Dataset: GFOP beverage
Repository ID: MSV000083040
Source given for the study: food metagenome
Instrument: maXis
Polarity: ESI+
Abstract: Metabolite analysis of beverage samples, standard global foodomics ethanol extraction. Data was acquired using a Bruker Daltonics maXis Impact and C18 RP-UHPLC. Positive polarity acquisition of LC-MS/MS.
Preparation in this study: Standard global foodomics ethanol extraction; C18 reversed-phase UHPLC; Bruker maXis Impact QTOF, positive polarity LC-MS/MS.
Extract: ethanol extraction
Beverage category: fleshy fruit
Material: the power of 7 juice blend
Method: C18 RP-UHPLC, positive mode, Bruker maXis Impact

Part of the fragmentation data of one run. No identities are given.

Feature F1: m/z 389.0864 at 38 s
128.046 3
146.058 100
147.060 9
148.044 2
148.066 2
190.049 6
191.051 4
203.051 6
230.040 17

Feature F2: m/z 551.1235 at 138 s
135.042 5
145.025 6
163.037 100
164.041 10
195.084 2
213.004 2
231.014 5
237.005 2
249.027 4
255.016 4
273.026 8
369.047 2
374.078 4
375.038 2
377.084 2
387.057 2
393.050 3
405.073 4
411.062 17
412.066 3
423.083 2
429.069 17

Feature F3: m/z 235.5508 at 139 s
89.038 18
107.050 6
117.031 12
124.988 8
135.042 48
143.000 15
145.026 28
152.986 12
161.011 8
163.037 100
164.042 8
166.997 9
170.995 11
185.015 9
187.029 5
189.002 7
203.018 7
213.008 12
231.019 13

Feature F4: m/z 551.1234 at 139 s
135.042 8
145.027 6
163.037 100
164.040 11
195.085 4
231.016 5
237.002 2
249.025 3
267.040 2
273.024 4
341.054 4
345.045 2
369.049 3
374.074 3
375.035 3
387.056 3
393.050 4
405.067 5
411.060 14
412.060 3
429.070 19
430.074 4

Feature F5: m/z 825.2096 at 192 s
177.050 3
203.051 12
303.007 3
355.044 100
356.046 25
357.050 3
644.005 6
825.211 4

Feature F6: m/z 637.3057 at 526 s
147.115 8
239.046 4
337.024 26
338.025 6
393.087 36
394.085 7
469.117 6
525.178 34
526.186 6
527.189 3
581.244 100
582.245 33
583.252 6
637.307 46

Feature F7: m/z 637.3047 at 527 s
91.055 3
147.114 13
239.047 6
295.107 5
337.022 45
338.027 5
393.086 46
394.088 12
469.115 5
525.181 37
526.181 15
581.245 100
582.250 36
583.252 9
637.306 38

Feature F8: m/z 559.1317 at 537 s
224.063 5
225.041 5
269.000 5
286.005 5
287.011 5
299.059 7
301.059 6
355.070 6
357.065 16
559.131 100

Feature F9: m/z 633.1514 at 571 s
109.100 4
223.061 14
224.068 6
225.040 9
226.039 4
227.043 4
285.010 8
287.004 6
299.065 10
300.060 5
301.060 11
302.056 6
355.067 11
356.071 6
357.068 16
358.068 9
361.027 6
373.095 4
411.345 8
433.327 4
633.152 100

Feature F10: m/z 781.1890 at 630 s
184.071 16
203.052 5
223.060 4
300.070 4
301.057 6
342.770 4
355.064 15
356.071 11
357.065 12
358.066 5
359.026 4
360.026 7
361.021 6
431.090 6
781.191 100

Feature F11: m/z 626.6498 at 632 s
190.898 9
284.812 5
415.977 5
477.002 5
477.990 6
478.999 7
479.996 5
541.011 19
542.007 7
559.024 5
623.033 100
624.036 77
625.038 12

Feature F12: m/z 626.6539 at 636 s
190.900 7
191.901 6
332.948 5
456.996 5
541.015 23
542.004 9
560.023 5
623.029 100
624.033 81
625.039 8
